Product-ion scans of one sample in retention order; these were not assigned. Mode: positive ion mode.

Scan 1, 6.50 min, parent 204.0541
1. 77.0348 , 12
2. 105.0338 , 91
3. 105.0746 , 9
4. 109.9710 , 7
5. 126.9970 , 7
6. 147.9822 , 12
7. 148.0874 , 9
8. 160.9896 , 28
9. 165.9926 , 14
10. 179.0012 , 73
11. 184.0077 , 19
12. 197.0118 , 100
13. 199.0600 , 6
14. 202.0153 , 33

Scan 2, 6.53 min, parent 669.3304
1. 233.0760 , 9
2. 337.1027 , 45
3. 338.1033 , 15
4. 353.0763 , 39
5. 355.2139 , 42
6. 357.1842 , 9
7. 371.2051 , 9
8. 373.2249 , 100
9. 374.2285 , 18
10. 391.2357 , 66
11. 392.2370 , 15
12. 399.0762 , 11
13. 417.0871 , 9
14. 669.3289 , 23

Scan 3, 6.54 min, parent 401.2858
1. 105.0335 , 11
2. 149.0590 , 11
3. 149.0860 , 2
4. 150.0608 , 3
5. 160.9907 , 4
6. 161.1236 , 2
7. 179.0025 , 6
8. 197.0158 , 4
9. 215.0209 , 17
10. 221.0691 , 2
11. 267.0526 , 3
12. 355.2138 , 3
13. 367.2887 , 3
14. 401.2874 , 100

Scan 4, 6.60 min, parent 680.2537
1. 233.0818 , 5
2. 337.1043 , 44
3. 338.1059 , 13
4. 353.0964 , 3
5. 363.2458 , 2
6. 365.1343 , 100
7. 366.1383 , 24
8. 367.1407 , 4
9. 367.2255 , 1
10. 405.0865 , 1
11. 677.3632 , 1

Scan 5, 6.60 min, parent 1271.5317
1. 107.0853 , 6
2. 337.1019 , 33
3. 469.2630 , 6
4. 593.2396 , 6
5. 639.6821 , 6
6. 710.3683 , 7
7. 737.7541 , 6
8. 830.4332 , 6
9. 924.0286 , 6
10. 1028.2067 , 5
11. 1183.6122 , 7
12. 1190.5316 , 6
13. 1267.5852 , 6
14. 1271.5343 , 100

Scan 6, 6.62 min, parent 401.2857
1. 105.0361 , 10
2. 121.0409 , 6
3. 135.0885 , 6
4. 147.0392 , 8
5. 149.0610 , 8
6. 192.0396 , 6
7. 193.0024 , 8
8. 215.0322 , 8
9. 217.0400 , 5
10. 243.0880 , 5
11. 273.1293 , 7
12. 329.0813 , 10
13. 345.1397 , 23
14. 401.2865 , 100

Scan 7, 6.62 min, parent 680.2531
1. 123.0390 , 1
2. 125.0938 , 1
3. 243.1016 , 2
4. 337.1020 , 46
5. 338.1061 , 11
6. 353.0977 , 1
7. 363.2494 , 1
8. 365.1343 , 100
9. 366.1381 , 24
10. 367.1364 , 3
11. 469.0512 , 2

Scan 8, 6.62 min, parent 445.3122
1. 105.0312 , 27
2. 107.0817 , 9
3. 163.1525 , 7
4. 216.0177 , 8
5. 217.0723 , 10
6. 233.0753 , 10
7. 283.2874 , 8
8. 317.0653 , 7
9. 332.1596 , 7
10. 342.0885 , 7
11. 389.0406 , 9
12. 389.0880 , 8
13. 405.1516 , 9
14. 445.3121 , 100

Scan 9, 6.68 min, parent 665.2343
1. 337.1030 , 53
2. 338.1058 , 12
3. 339.1056 , 2
4. 351.1184 , 100
5. 352.1212 , 16
6. 353.0891 , 1
7. 353.1251 , 4

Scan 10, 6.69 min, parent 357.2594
1. 105.0306 , 47
2. 109.0972 , 9
3. 116.0641 , 9
4. 141.0574 , 10
5. 163.0733 , 39
6. 177.0892 , 22
7. 181.0240 , 9
8. 205.0166 , 15
9. 206.0336 , 9
10. 213.1602 , 10
11. 233.1142 , 9
12. 285.1547 , 9
13. 310.1277 , 10
14. 357.2622 , 100

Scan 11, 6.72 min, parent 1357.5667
1. 113.0618 , 8
2. 199.1476 , 5
3. 337.0970 , 31
4. 338.1167 , 5
5. 351.1226 , 19
6. 556.3054 , 6
7. 736.3730 , 6
8. 1058.8275 , 5
9. 1231.2012 , 6
10. 1314.3124 , 5
11. 1352.5879 , 7
12. 1353.6073 , 8
13. 1354.6185 , 12
14. 1357.5669 , 100

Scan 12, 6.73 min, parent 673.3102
1. 121.0646 , 3
2. 149.0585 , 4
3. 163.0746 , 17
4. 166.0863 , 3
5. 289.1182 , 8
6. 329.1382 , 3
7. 337.0981 , 3
8. 345.1791 , 100
9. 346.1830 , 15
10. 347.1793 , 2
11. 351.1209 , 14
12. 352.1270 , 6
13. 365.1364 , 2
14. 409.1302 , 2

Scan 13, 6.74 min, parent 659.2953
1. 133.0871 , 2
2. 149.0596 , 11
3. 150.0653 , 2
4. 163.0770 , 5
5. 164.0753 , 2
6. 177.1138 , 1
7. 289.1172 , 5
8. 335.1230 , 2
9. 337.1045 , 11
10. 338.1055 , 3
11. 345.1794 , 100
12. 346.1819 , 13
13. 347.1869 , 4
14. 351.1172 , 5

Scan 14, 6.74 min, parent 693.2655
1. 133.0841 , 6
2. 247.2038 , 3
3. 279.1255 , 2
4. 291.2302 , 3
5. 337.1075 , 4
6. 351.1194 , 51
7. 352.1259 , 11
8. 364.1748 , 2
9. 365.1354 , 100
10. 366.1377 , 29
11. 367.1420 , 4
12. 381.1922 , 3
13. 382.1795 , 3
14. 407.1995 , 3

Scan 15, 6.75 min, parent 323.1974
1. 80.9815 , 4
2. 98.9857 , 4
3. 105.0357 , 14
4. 108.9812 , 7
5. 109.0049 , 54
6. 137.0003 , 100
7. 155.0091 , 7
8. 179.0004 , 4
9. 199.0432 , 4
10. 204.0795 , 5
11. 215.0167 , 5
12. 217.0708 , 4
13. 225.0624 , 4
14. 315.1477 , 3

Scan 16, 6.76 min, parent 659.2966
1. 133.0872 , 10
2. 140.0698 , 4
3. 149.0597 , 6
4. 163.0758 , 5
5. 165.0892 , 5
6. 223.0325 , 4
7. 247.2056 , 4
8. 289.1138 , 8
9. 337.1067 , 15
10. 345.1786 , 100
11. 346.1809 , 18
12. 351.1205 , 7
13. 495.2487 , 4
14. 539.1932 , 4

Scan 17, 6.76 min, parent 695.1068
1. 133.0854 , 28
2. 175.0954 , 9
3. 177.1115 , 22
4. 178.1225 , 8
5. 211.1310 , 9
6. 247.2023 , 8
7. 283.1771 , 17
8. 291.2312 , 22
9. 335.2594 , 9
10. 337.1026 , 10
11. 351.1188 , 44
12. 352.1173 , 13
13. 365.1342 , 100
14. 366.1356 , 13

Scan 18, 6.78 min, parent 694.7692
1. 87.0463 , 16
2. 89.0594 , 34
3. 131.0694 , 20
4. 133.0846 , 100
5. 177.1124 , 62
6. 221.1389 , 27
7. 247.2059 , 25
8. 283.1738 , 19
9. 291.2292 , 54
10. 351.1177 , 41
11. 365.1339 , 41
12. 366.1339 , 16
13. 407.2019 , 16
14. 451.2317 , 22

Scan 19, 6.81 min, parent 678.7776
1. 131.0712 , 5
2. 133.0857 , 22
3. 165.0904 , 4
4. 175.0947 , 5
5. 177.1119 , 18
6. 221.1348 , 5
7. 247.2046 , 10
8. 265.1629 , 5
9. 291.2302 , 17
10. 337.1038 , 59
11. 338.1093 , 8
12. 351.1170 , 4
13. 365.1335 , 100
14. 366.1376 , 24

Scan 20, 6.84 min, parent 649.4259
1. 89.0596 , 2
2. 133.0862 , 11
3. 165.0888 , 2
4. 175.0967 , 2
5. 177.1117 , 6
6. 221.1397 , 3
7. 247.2060 , 4
8. 291.2308 , 5
9. 337.1029 , 100
10. 338.1065 , 15
11. 365.1346 , 17
12. 366.1403 , 4
13. 407.2025 , 2
14. 451.2282 , 2

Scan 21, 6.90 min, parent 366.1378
1. 105.0309 , 40
2. 106.0344 , 9
3. 107.0380 , 25
4. 147.9857 , 10
5. 160.9812 , 11
6. 163.0789 , 9
7. 174.0733 , 13
8. 197.0138 , 17
9. 215.0197 , 16
10. 219.0243 , 11
11. 221.0450 , 12
12. 233.0332 , 11
13. 245.0721 , 10
14. 366.1366 , 100

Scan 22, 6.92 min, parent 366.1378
1. 105.0332 , 100
2. 106.0347 , 10
3. 145.0700 , 10
4. 163.0736 , 10
5. 164.9823 , 7
6. 179.0010 , 10
7. 189.0391 , 10
8. 215.0209 , 10
9. 219.0200 , 11
10. 223.0685 , 9
11. 268.0865 , 7
12. 328.2341 , 7
13. 343.1553 , 7
14. 366.1370 , 98

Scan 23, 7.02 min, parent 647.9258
1. 131.0708 , 20
2. 133.0865 , 100
3. 165.0918 , 28
4. 177.1116 , 92
5. 209.1172 , 17
6. 221.1378 , 21
7. 247.2042 , 64
8. 265.1612 , 18
9. 283.1733 , 22
10. 291.2308 , 82
11. 335.2593 , 19
12. 337.1045 , 69
13. 614.3518 , 39
14. 617.3668 , 19

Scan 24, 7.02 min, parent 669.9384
1. 87.0439 , 17
2. 89.0613 , 20
3. 133.0853 , 100
4. 134.0908 , 23
5. 177.1117 , 49
6. 221.1361 , 32
7. 247.2022 , 43
8. 273.2243 , 17
9. 291.2308 , 84
10. 335.2541 , 24
11. 365.1301 , 20
12. 636.3680 , 37
13. 636.8737 , 30
14. 647.3649 , 29

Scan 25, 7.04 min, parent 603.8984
1. 89.0597 , 17
2. 121.0642 , 15
3. 133.0853 , 74
4. 165.0910 , 25
5. 175.0944 , 9
6. 177.1115 , 38
7. 221.1369 , 24
8. 247.2033 , 32
9. 261.1087 , 25
10. 283.1761 , 9
11. 291.2298 , 51
12. 365.1348 , 100
13. 366.1378 , 24
14. 570.3307 , 8

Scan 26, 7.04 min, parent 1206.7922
1. 133.0840 , 22
2. 177.1105 , 13
3. 211.1307 , 5
4. 265.1627 , 5
5. 291.2267 , 17
6. 292.2336 , 6
7. 328.2024 , 5
8. 353.2107 , 8
9. 365.1346 , 15
10. 397.2401 , 8
11. 469.3556 , 6
12. 1189.7831 , 12
13. 1190.7649 , 5
14. 1206.7964 , 100

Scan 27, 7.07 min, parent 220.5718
1. 79.0555 , 4
2. 81.0333 , 4
3. 105.0330 , 93
4. 160.9889 , 25
5. 175.0040 , 5
6. 179.0005 , 45
7. 184.0020 , 5
8. 197.0124 , 34
9. 197.0500 , 5
10. 199.0249 , 4
11. 202.0164 , 10
12. 203.0194 , 6
13. 215.0210 , 100
14. 216.0259 , 17

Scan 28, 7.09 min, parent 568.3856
1. 89.0630 , 13
2. 121.0641 , 20
3. 133.0871 , 59
4. 147.0803 , 17
5. 149.0598 , 100
6. 150.0629 , 15
7. 165.0894 , 16
8. 177.1112 , 54
9. 193.0849 , 43
10. 247.2039 , 52
11. 283.1750 , 13
12. 291.2319 , 63
13. 341.1016 , 30
14. 451.2275 , 20

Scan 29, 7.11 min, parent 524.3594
1. 105.0335 , 29
2. 163.0745 , 67
3. 164.0781 , 8
4. 177.1112 , 3
5. 293.1190 , 12
6. 354.1372 , 71
7. 355.1382 , 20
8. 365.1204 , 5
9. 383.1319 , 9
10. 384.1344 , 3
11. 487.1587 , 100
12. 488.1614 , 41
13. 489.1602 , 24
14. 490.1628 , 6

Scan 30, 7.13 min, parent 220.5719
1. 91.0625 , 4
2. 105.0335 , 75
3. 106.0369 , 9
4. 160.9902 , 19
5. 161.9951 , 6
6. 165.9931 , 4
7. 178.9991 , 22
8. 180.0021 , 4
9. 197.0101 , 33
10. 198.0171 , 5
11. 200.9794 , 4
12. 202.0101 , 5
13. 215.0212 , 100
14. 216.0270 , 6

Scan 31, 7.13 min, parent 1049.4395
1. 365.1310 , 1
2. 705.3177 , 2
3. 707.2914 , 100
4. 708.2939 , 47
5. 709.2966 , 15
6. 710.2928 , 3
7. 711.2877 , 2
8. 725.3002 , 16
9. 726.3026 , 6
10. 727.3020 , 2

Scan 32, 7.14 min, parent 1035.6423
1. 133.0848 , 7
2. 177.1154 , 6
3. 291.2310 , 5
4. 691.3115 , 92
5. 692.3219 , 50
6. 693.3154 , 42
7. 694.3141 , 11
8. 695.3235 , 6
9. 709.3226 , 29
10. 710.3304 , 17
11. 711.3135 , 6
12. 1031.6915 , 12
13. 1032.6791 , 6
14. 1035.6447 , 100

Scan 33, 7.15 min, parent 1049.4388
1. 365.1351 , 4
2. 707.2923 , 100
3. 707.4671 , 1
4. 707.6229 , 1
5. 708.2982 , 47
6. 709.2960 , 18
7. 710.2986 , 4
8. 711.2828 , 2
9. 725.3040 , 18
10. 726.3040 , 7
11. 727.3043 , 3
12. 748.3178 , 1

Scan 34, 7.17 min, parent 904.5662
1. 125.1021 , 3
2. 221.1349 , 3
3. 291.2324 , 5
4. 365.1372 , 8
5. 417.2922 , 3
6. 564.2563 , 3
7. 632.7678 , 3
8. 662.2915 , 4
9. 684.3007 , 3
10. 842.3140 , 3
11. 900.6179 , 6
12. 901.5823 , 3
13. 902.8734 , 3
14. 904.5645 , 100

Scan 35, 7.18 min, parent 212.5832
1. 105.0328 , 71
2. 106.0387 , 10
3. 107.0398 , 4
4. 149.0591 , 8
5. 163.0218 , 15
6. 163.0826 , 4
7. 181.0350 , 17
8. 182.0421 , 4
9. 183.0328 , 4
10. 197.0088 , 4
11. 199.0428 , 100
12. 200.0473 , 19
13. 201.0446 , 26
14. 205.1898 , 5

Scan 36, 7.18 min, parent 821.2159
1. 133.0864 , 6
2. 163.0738 , 11
3. 177.1072 , 5
4. 184.0785 , 5
5. 261.2197 , 5
6. 365.1341 , 26
7. 366.1374 , 8
8. 375.0424 , 13
9. 479.0636 , 43
10. 480.0732 , 12
11. 497.0763 , 100
12. 498.0791 , 22
13. 499.0731 , 7
14. 817.5184 , 10

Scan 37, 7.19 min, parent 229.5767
1. 105.0332 , 100
2. 106.0357 , 4
3. 112.9932 , 4
4. 125.0893 , 4
5. 149.0145 , 5
6. 160.9896 , 22
7. 161.9935 , 4
8. 179.0008 , 23
9. 197.0098 , 41
10. 202.0118 , 18
11. 211.0281 , 5
12. 215.0220 , 91
13. 215.0764 , 4
14. 216.0248 , 6

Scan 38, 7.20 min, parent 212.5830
1. 77.0364 , 8
2. 95.0489 , 5
3. 101.0208 , 8
4. 105.0327 , 85
5. 150.0625 , 5
6. 159.0571 , 4
7. 163.0237 , 18
8. 173.0173 , 7
9. 181.0333 , 18
10. 182.0319 , 12
11. 199.0445 , 100
12. 200.0427 , 26
13. 201.0445 , 25
14. 211.0786 , 5

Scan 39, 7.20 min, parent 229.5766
1. 77.0392 , 4
2. 101.0215 , 3
3. 105.0327 , 49
4. 106.0356 , 4
5. 149.0612 , 4
6. 160.9902 , 17
7. 179.0001 , 32
8. 184.0070 , 4
9. 185.0086 , 3
10. 197.0106 , 26
11. 198.0143 , 5
12. 202.0178 , 4
13. 215.0226 , 100
14. 216.0239 , 7

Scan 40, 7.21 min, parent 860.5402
1. 89.0598 , 7
2. 133.0872 , 11
3. 191.1046 , 6
4. 193.1210 , 5
5. 209.1142 , 6
6. 362.1317 , 4
7. 365.1382 , 6
8. 515.1650 , 5
9. 516.3702 , 4
10. 519.2885 , 5
11. 856.5786 , 7
12. 857.5424 , 5
13. 858.5345 , 5
14. 860.5432 , 100

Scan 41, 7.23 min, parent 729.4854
1. 133.0861 , 15
2. 175.0962 , 6
3. 177.1120 , 11
4. 219.1189 , 5
5. 221.1388 , 12
6. 261.2204 , 4
7. 305.2457 , 9
8. 306.2495 , 4
9. 365.1366 , 10
10. 383.1133 , 5
11. 384.1084 , 7
12. 387.2500 , 4
13. 387.2811 , 6
14. 727.4597 , 100

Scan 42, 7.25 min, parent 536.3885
1. 105.0352 , 28
2. 133.0856 , 80
3. 163.0712 , 29
4. 177.1096 , 58
5. 183.2119 , 14
6. 221.1347 , 17
7. 283.1740 , 20
8. 301.1065 , 41
9. 333.1910 , 20
10. 362.1285 , 100
11. 375.2130 , 14
12. 399.1068 , 27
13. 503.1365 , 66
14. 504.1375 , 32

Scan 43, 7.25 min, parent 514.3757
1. 89.0613 , 35
2. 121.0637 , 22
3. 124.0794 , 23
4. 133.0851 , 95
5. 163.0734 , 65
6. 173.0803 , 45
7. 177.1113 , 95
8. 178.1119 , 20
9. 221.1377 , 57
10. 239.1536 , 21
11. 301.1012 , 29
12. 362.1287 , 100
13. 381.1020 , 24
14. 503.1336 , 40

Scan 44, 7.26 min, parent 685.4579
1. 133.0859 , 14
2. 175.0964 , 4
3. 177.1095 , 4
4. 199.1227 , 3
5. 261.2243 , 5
6. 305.2474 , 5
7. 338.1052 , 3
8. 341.2666 , 12
9. 343.2220 , 10
10. 365.1345 , 15
11. 366.1381 , 5
12. 367.1410 , 5
13. 683.3392 , 4
14. 683.4316 , 100

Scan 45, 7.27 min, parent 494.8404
1. 89.0574 , 38
2. 124.0794 , 24
3. 131.0690 , 30
4. 133.0875 , 82
5. 134.0909 , 23
6. 144.0759 , 25
7. 175.0935 , 31
8. 177.1100 , 100
9. 221.1376 , 85
10. 241.2131 , 65
11. 242.2171 , 23
12. 337.2105 , 24
13. 348.1188 , 36
14. 375.1987 , 27

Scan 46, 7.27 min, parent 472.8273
1. 89.0592 , 50
2. 105.0334 , 22
3. 133.0838 , 100
4. 177.1111 , 79
5. 211.0609 , 16
6. 221.1365 , 31
7. 248.2162 , 17
8. 264.1213 , 22
9. 289.1241 , 17
10. 291.1688 , 16
11. 333.1851 , 31
12. 373.7127 , 20
13. 375.2220 , 20
14. 471.1389 , 55

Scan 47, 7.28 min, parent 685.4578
1. 117.0905 , 2
2. 133.0846 , 6
3. 134.0890 , 3
4. 165.0889 , 3
5. 177.1118 , 3
6. 221.1407 , 3
7. 261.2175 , 3
8. 305.2459 , 3
9. 341.2666 , 9
10. 342.2686 , 3
11. 343.2221 , 3
12. 365.1354 , 11
13. 366.1405 , 4
14. 683.4307 , 100

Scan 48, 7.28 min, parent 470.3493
1. 89.0594 , 29
2. 105.0329 , 31
3. 131.0679 , 22
4. 133.0846 , 100
5. 163.0874 , 17
6. 177.1120 , 94
7. 178.1183 , 23
8. 221.1351 , 43
9. 222.1384 , 18
10. 291.1585 , 22
11. 313.0981 , 18
12. 333.1920 , 19
13. 365.1363 , 18
14. 468.3033 , 19

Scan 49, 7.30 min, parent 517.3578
1. 89.0590 , 28
2. 117.0905 , 13
3. 133.0867 , 100
4. 177.1126 , 40
5. 188.1017 , 16
6. 210.1128 , 13
7. 221.1369 , 24
8. 283.1746 , 11
9. 289.1586 , 11
10. 309.1903 , 15
11. 333.1850 , 19
12. 355.2179 , 14
13. 375.1882 , 12
14. 515.3685 , 45

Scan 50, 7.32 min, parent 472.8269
1. 89.0583 , 16
2. 133.0866 , 100
3. 134.0864 , 9
4. 149.0619 , 15
5. 177.1127 , 49
6. 178.1182 , 11
7. 221.1384 , 17
8. 261.1054 , 14
9. 275.1556 , 20
10. 289.1619 , 8
11. 333.2002 , 8
12. 399.2684 , 10
13. 419.2319 , 8
14. 471.1385 , 41

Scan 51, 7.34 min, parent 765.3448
1. 243.0954 , 1
2. 291.2299 , 1
3. 365.1342 , 100
4. 366.1374 , 22
5. 367.1386 , 3
6. 423.1978 , 43
7. 424.2017 , 9
8. 425.2067 , 1

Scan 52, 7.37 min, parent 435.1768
1. 111.0786 , 11
2. 129.9668 , 10
3. 149.0610 , 10
4. 177.1143 , 9
5. 200.0484 , 9
6. 207.0627 , 14
7. 231.1087 , 14
8. 291.1816 , 9
9. 295.0170 , 23
10. 363.1236 , 10
11. 415.1781 , 9
12. 417.2133 , 18
13. 433.1935 , 40
14. 435.1762 , 100

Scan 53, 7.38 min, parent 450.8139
1. 89.0580 , 36
2. 105.0334 , 18
3. 133.0874 , 51
4. 149.0579 , 100
5. 161.1188 , 21
6. 163.0727 , 22
7. 177.1104 , 79
8. 178.1136 , 19
9. 221.1352 , 47
10. 241.2167 , 41
11. 333.1837 , 22
12. 375.1868 , 22
13. 415.1833 , 18
14. 433.1863 , 55

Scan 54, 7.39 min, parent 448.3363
1. 89.0580 , 48
2. 93.0740 , 18
3. 105.0355 , 15
4. 133.0853 , 56
5. 134.0894 , 18
6. 149.0594 , 49
7. 177.1107 , 100
8. 195.0855 , 15
9. 197.1338 , 13
10. 221.1372 , 36
11. 333.1853 , 14
12. 379.1683 , 13
13. 433.1927 , 27
14. 437.2384 , 18

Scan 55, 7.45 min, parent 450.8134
1. 89.0606 , 36
2. 102.0689 , 13
3. 133.0849 , 100
4. 175.0941 , 16
5. 177.1111 , 94
6. 241.2187 , 18
7. 265.1664 , 14
8. 283.1753 , 21
9. 289.1601 , 29
10. 333.1870 , 24
11. 377.2077 , 16
12. 415.1809 , 15
13. 433.1933 , 22
14. 437.2294 , 13

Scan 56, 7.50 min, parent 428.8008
1. 89.0584 , 47
2. 109.1043 , 20
3. 127.1490 , 26
4. 133.0871 , 73
5. 134.0915 , 27
6. 177.1125 , 100
7. 185.1362 , 26
8. 232.1223 , 20
9. 283.1805 , 20
10. 333.1936 , 50
11. 377.2103 , 18
12. 393.2104 , 18
13. 413.2888 , 18
14. 419.2278 , 27

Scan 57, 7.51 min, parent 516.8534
1. 89.0581 , 43
2. 117.0924 , 17
3. 133.0866 , 100
4. 134.0903 , 15
5. 177.1135 , 92
6. 178.1147 , 13
7. 188.1022 , 16
8. 221.1378 , 26
9. 283.1720 , 18
10. 289.1603 , 13
11. 333.1873 , 19
12. 375.1943 , 24
13. 377.2176 , 14
14. 481.2597 , 15

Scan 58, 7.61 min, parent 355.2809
1. 136.0013 , 5
2. 147.0505 , 5
3. 161.1340 , 4
4. 165.0710 , 5
5. 187.1498 , 5
6. 191.0791 , 5
7. 193.0731 , 9
8. 205.0317 , 4
9. 236.1049 , 4
10. 277.2164 , 4
11. 283.2183 , 5
12. 323.2447 , 5
13. 337.2092 , 7
14. 355.2803 , 100

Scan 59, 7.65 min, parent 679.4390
1. 184.0747 , 2
2. 277.0972 , 2
3. 337.1020 , 50
4. 338.1099 , 10
5. 339.1176 , 2
6. 365.1344 , 100
7. 366.1367 , 23
8. 367.1363 , 2
9. 385.1753 , 2
10. 471.1044 , 2
11. 619.4553 , 2
12. 635.4016 , 7
13. 677.4495 , 22
14. 679.4386 , 85

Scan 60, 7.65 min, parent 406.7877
1. 89.0607 , 60
2. 133.0816 , 68
3. 133.1006 , 76
4. 152.0577 , 55
5. 177.1098 , 100
6. 180.0527 , 51
7. 199.0881 , 74
8. 233.1390 , 59
9. 291.1950 , 63
10. 321.1168 , 75
11. 358.6875 , 46
12. 362.2349 , 47
13. 365.1479 , 53
14. 384.2390 , 64

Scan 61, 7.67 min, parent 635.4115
1. 128.0717 , 2
2. 184.0694 , 2
3. 199.1025 , 2
4. 333.0851 , 2
5. 337.1046 , 11
6. 338.1052 , 2
7. 355.2905 , 2
8. 575.4094 , 2
9. 591.3774 , 4
10. 618.4025 , 2
11. 631.4155 , 3
12. 632.4209 , 11
13. 633.4256 , 31
14. 635.4118 , 100

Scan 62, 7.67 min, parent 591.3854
1. 97.0626 , 1
2. 111.0419 , 1
3. 249.1203 , 1
4. 288.7163 , 1
5. 311.2588 , 1
6. 337.1147 , 1
7. 353.0887 , 1
8. 411.3538 , 1
9. 415.1406 , 1
10. 547.3522 , 2
11. 573.3937 , 2
12. 588.3997 , 1
13. 589.3868 , 17
14. 591.3854 , 100

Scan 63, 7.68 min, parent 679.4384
1. 163.0793 , 1
2. 243.0930 , 2
3. 255.2065 , 1
4. 337.1034 , 44
5. 338.1061 , 7
6. 355.2784 , 2
7. 365.1344 , 100
8. 366.1388 , 15
9. 367.1396 , 4
10. 482.3813 , 1
11. 635.3866 , 2
12. 677.4395 , 14
13. 677.4747 , 19
14. 679.4366 , 62

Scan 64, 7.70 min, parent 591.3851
1. 105.0372 , 2
2. 137.0923 , 1
3. 147.1207 , 1
4. 191.1817 , 1
5. 230.9288 , 1
6. 340.2101 , 1
7. 365.1321 , 1
8. 391.1542 , 1
9. 393.3515 , 3
10. 487.3463 , 1
11. 547.3445 , 4
12. 589.2672 , 2
13. 589.3909 , 26
14. 591.3835 , 100

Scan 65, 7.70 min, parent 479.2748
1. 89.0597 , 4
2. 133.0858 , 11
3. 136.9993 , 45
4. 147.0199 , 5
5. 172.9971 , 5
6. 175.0137 , 5
7. 191.0101 , 19
8. 200.9932 , 15
9. 219.0046 , 100
10. 220.0062 , 7
11. 237.0145 , 10
12. 275.0720 , 4
13. 283.1744 , 6
14. 293.0779 , 6

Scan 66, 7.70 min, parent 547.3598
1. 233.0784 , 6
2. 251.0771 , 5
3. 261.1088 , 3
4. 305.1527 , 4
5. 337.1052 , 35
6. 338.1012 , 5
7. 459.2860 , 4
8. 503.3157 , 6
9. 507.2970 , 3
10. 513.3227 , 3
11. 525.2909 , 4
12. 529.3598 , 4
13. 545.3658 , 40
14. 547.3593 , 100

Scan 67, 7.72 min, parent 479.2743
1. 89.0604 , 9
2. 133.0851 , 12
3. 136.9990 , 48
4. 147.0194 , 6
5. 163.0144 , 6
6. 172.9980 , 5
7. 177.1117 , 7
8. 191.0093 , 23
9. 200.9935 , 13
10. 219.0043 , 100
11. 220.0069 , 6
12. 237.0136 , 6
13. 283.1738 , 7
14. 293.0765 , 4

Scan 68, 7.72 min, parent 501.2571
1. 215.0440 , 33
2. 233.0553 , 7
3. 319.1375 , 8
4. 327.1317 , 12
5. 343.1187 , 8
6. 371.1202 , 19
7. 389.1328 , 12
8. 399.1839 , 19
9. 401.2050 , 12
10. 427.1856 , 15
11. 445.1928 , 38
12. 446.1937 , 12
13. 499.3509 , 7
14. 501.2564 , 100

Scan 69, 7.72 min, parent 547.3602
1. 191.1432 , 2
2. 207.0559 , 2
3. 251.0769 , 2
4. 261.1096 , 4
5. 286.2013 , 2
6. 295.0128 , 2
7. 311.2520 , 3
8. 319.1427 , 2
9. 337.1027 , 15
10. 338.1076 , 4
11. 487.3535 , 3
12. 503.3219 , 6
13. 545.3660 , 45
14. 547.3580 , 100

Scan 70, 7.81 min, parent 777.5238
1. 180.9894 , 1
2. 315.0959 , 1
3. 355.2808 , 91
4. 356.2839 , 20
5. 357.2868 , 2
6. 371.1541 , 2
7. 389.1665 , 4
8. 423.2480 , 2
9. 424.2546 , 2
10. 445.2307 , 100
11. 446.2353 , 24
12. 447.2352 , 4

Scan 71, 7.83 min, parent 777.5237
1. 180.9907 , 1
2. 315.0945 , 2
3. 355.2802 , 86
4. 356.2831 , 19
5. 357.2831 , 2
6. 389.1647 , 4
7. 424.2550 , 1
8. 445.1678 , 1
9. 445.2306 , 100
10. 446.2342 , 25
11. 447.2364 , 4

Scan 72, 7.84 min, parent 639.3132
1. 137.1346 , 1
2. 269.1329 , 2
3. 325.1978 , 100
4. 326.2008 , 14
5. 327.2122 , 1
6. 337.1026 , 72
7. 338.1074 , 17
8. 355.2168 , 1
9. 355.2766 , 1
10. 359.2365 , 1
11. 439.2372 , 1
12. 636.4133 , 2
13. 637.4163 , 2

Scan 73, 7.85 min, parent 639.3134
1. 89.0587 , 2
2. 133.0881 , 2
3. 135.1179 , 2
4. 217.1017 , 1
5. 269.1340 , 3
6. 325.1971 , 100
7. 326.1996 , 19
8. 337.1038 , 73
9. 338.1051 , 16
10. 343.2147 , 2
11. 355.2867 , 1
12. 373.2252 , 2
13. 636.4196 , 3
14. 637.4103 , 2

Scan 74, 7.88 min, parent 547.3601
1. 138.0557 , 4
2. 186.0866 , 5
3. 261.1115 , 4
4. 268.1073 , 6
5. 276.1136 , 4
6. 311.2571 , 5
7. 337.0990 , 9
8. 338.1040 , 4
9. 487.3560 , 6
10. 503.3228 , 4
11. 529.3727 , 7
12. 545.3629 , 90
13. 545.3985 , 100
14. 547.3597 , 44

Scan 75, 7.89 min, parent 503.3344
1. 177.1122 , 9
2. 179.0640 , 5
3. 259.1143 , 5
4. 271.6976 , 5
5. 274.1696 , 5
6. 359.7354 , 5
7. 439.3137 , 5
8. 443.3333 , 12
9. 444.3429 , 5
10. 459.2939 , 10
11. 485.3430 , 14
12. 501.3395 , 95
13. 501.3740 , 100
14. 503.3360 , 86

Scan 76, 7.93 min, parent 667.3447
1. 165.0818 , 3
2. 301.1176 , 2
3. 325.1980 , 60
4. 326.2022 , 8
5. 327.2013 , 5
6. 355.2798 , 35
7. 356.2825 , 8
8. 365.1329 , 100
9. 366.1348 , 19
10. 486.4064 , 3
11. 663.4639 , 11
12. 664.4110 , 4
13. 664.4674 , 33
14. 665.4747 , 7

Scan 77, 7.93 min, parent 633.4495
1. 89.0624 , 3
2. 145.0818 , 3
3. 291.2343 , 3
4. 325.1953 , 6
5. 335.1872 , 2
6. 337.1001 , 14
7. 373.2226 , 2
8. 396.3650 , 2
9. 573.3890 , 3
10. 591.3807 , 2
11. 630.2484 , 3
12. 631.2311 , 2
13. 631.4178 , 6
14. 633.4489 , 100

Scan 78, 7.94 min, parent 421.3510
1. 82.0152 , 4
2. 98.9870 , 3
3. 134.9831 , 50
4. 152.9948 , 100
5. 154.9980 , 4
6. 162.9786 , 68
7. 171.0808 , 6
8. 179.0983 , 3
9. 180.9882 , 95
10. 181.9936 , 4
11. 198.9981 , 14
12. 239.1514 , 4
13. 321.1166 , 3
14. 355.2807 , 5

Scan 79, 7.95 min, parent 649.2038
1. 149.0585 , 7
2. 163.0748 , 3
3. 311.2545 , 2
4. 337.1027 , 100
5. 338.1049 , 13
6. 339.1155 , 2
7. 355.2806 , 3
8. 365.1341 , 10
9. 527.1644 , 13
10. 528.1629 , 3
11. 585.4152 , 3
12. 646.4099 , 2
13. 647.4139 , 16
14. 649.2015 , 35

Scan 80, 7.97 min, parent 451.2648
1. 83.0532 , 6
2. 83.0840 , 6
3. 104.0696 , 6
4. 113.0756 , 6
5. 180.0699 , 13
6. 189.1610 , 7
7. 190.9477 , 6
8. 207.0729 , 8
9. 276.1853 , 8
10. 315.1852 , 7
11. 350.8804 , 6
12. 395.2004 , 7
13. 396.2094 , 5
14. 451.2638 , 100

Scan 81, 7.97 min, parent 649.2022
1. 105.0321 , 5
2. 119.0471 , 1
3. 149.0593 , 25
4. 150.0622 , 2
5. 193.0863 , 1
6. 271.1684 , 1
7. 337.1043 , 58
8. 338.1047 , 9
9. 355.2807 , 4
10. 365.1312 , 2
11. 527.1635 , 7
12. 647.2046 , 1
13. 647.4166 , 6
14. 649.2025 , 100

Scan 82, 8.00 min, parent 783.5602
1. 184.0731 , 22
2. 185.0805 , 3
3. 293.2111 , 3
4. 325.1932 , 2
5. 333.2935 , 2
6. 337.1012 , 3
7. 355.2810 , 100
8. 356.2826 , 23
9. 445.2331 , 5
10. 451.2622 , 21
11. 452.2686 , 6
12. 453.2757 , 2
13. 497.2690 , 23
14. 498.2722 , 3

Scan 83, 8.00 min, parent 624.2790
1. 105.0339 , 14
2. 133.0833 , 3
3. 149.0581 , 9
4. 163.0751 , 49
5. 164.0773 , 6
6. 207.1311 , 4
7. 287.2738 , 3
8. 311.2541 , 23
9. 312.2565 , 5
10. 325.1979 , 25
11. 326.1990 , 3
12. 337.1018 , 100
13. 338.1074 , 13
14. 339.1030 , 3

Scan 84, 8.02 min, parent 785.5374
1. 105.0341 , 1
2. 184.0728 , 18
3. 185.0768 , 2
4. 311.2544 , 4
5. 355.2830 , 11
6. 356.2829 , 2
7. 367.1396 , 2
8. 441.2079 , 2
9. 445.2255 , 4
10. 485.3101 , 1
11. 497.2701 , 100
12. 498.2750 , 21
13. 499.2804 , 4
14. 783.4688 , 2

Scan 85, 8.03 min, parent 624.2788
1. 105.0336 , 12
2. 133.0847 , 6
3. 149.0577 , 5
4. 163.0748 , 100
5. 164.0785 , 8
6. 177.1125 , 3
7. 261.1078 , 4
8. 311.2530 , 26
9. 312.2605 , 4
10. 325.1972 , 21
11. 337.1022 , 99
12. 338.1025 , 17
13. 411.3630 , 4
14. 429.3853 , 5

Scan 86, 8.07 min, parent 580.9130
1. 89.0596 , 21
2. 117.0906 , 22
3. 133.0851 , 100
4. 177.1103 , 65
5. 197.2270 , 19
6. 283.1716 , 16
7. 285.2751 , 21
8. 337.1014 , 20
9. 371.2281 , 48
10. 397.3440 , 17
11. 398.3483 , 27
12. 567.4463 , 67
13. 579.3519 , 25
14. 579.3935 , 17

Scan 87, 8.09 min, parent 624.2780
1. 105.0340 , 14
2. 163.0742 , 100
3. 164.0797 , 9
4. 177.1149 , 2
5. 207.0627 , 2
6. 311.2505 , 5
7. 325.1974 , 12
8. 337.1017 , 18
9. 338.1068 , 5
10. 393.3493 , 2
11. 409.1253 , 2
12. 411.3681 , 3
13. 427.1676 , 3
14. 622.0234 , 4

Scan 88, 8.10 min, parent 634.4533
1. 149.0567 , 12
2. 175.1467 , 12
3. 295.1565 , 17
4. 303.2129 , 11
5. 319.1542 , 14
6. 319.2209 , 9
7. 325.2008 , 16
8. 337.1050 , 45
9. 411.1414 , 10
10. 631.2462 , 25
11. 631.4143 , 39
12. 632.2366 , 23
13. 632.4168 , 49
14. 634.4547 , 100

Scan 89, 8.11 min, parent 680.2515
1. 247.2087 , 2
2. 295.1580 , 1
3. 337.1038 , 39
4. 338.1101 , 12
5. 365.1344 , 100
6. 366.1367 , 25
7. 366.2288 , 1
8. 367.1425 , 4
9. 389.1743 , 1
10. 615.4249 , 1
11. 631.4000 , 1
12. 677.4789 , 12
13. 678.2359 , 1
14. 678.4780 , 8

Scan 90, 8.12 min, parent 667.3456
1. 105.0677 , 4
2. 159.0712 , 4
3. 273.2484 , 5
4. 325.1969 , 60
5. 326.2014 , 4
6. 351.1260 , 4
7. 355.2810 , 45
8. 365.1331 , 100
9. 366.1378 , 23
10. 369.2900 , 4
11. 489.2830 , 4
12. 549.2977 , 4
13. 664.4458 , 8
14. 665.4333 , 5

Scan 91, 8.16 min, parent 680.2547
1. 133.0864 , 1
2. 147.0804 , 1
3. 184.0754 , 2
4. 337.1033 , 45
5. 338.1073 , 8
6. 339.1088 , 1
7. 365.1342 , 100
8. 366.1380 , 18
9. 367.1399 , 3
10. 615.4128 , 3
11. 677.2402 , 7
12. 677.4775 , 17
13. 678.2335 , 4
14. 678.4848 , 7

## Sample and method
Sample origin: Homo sapiens
Instrument: maXis
Study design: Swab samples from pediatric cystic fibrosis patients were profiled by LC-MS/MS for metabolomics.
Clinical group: pediatric cystic fibrosis
Method: maXis LC-MS/MS
Project: Pediatric CF samples
Repository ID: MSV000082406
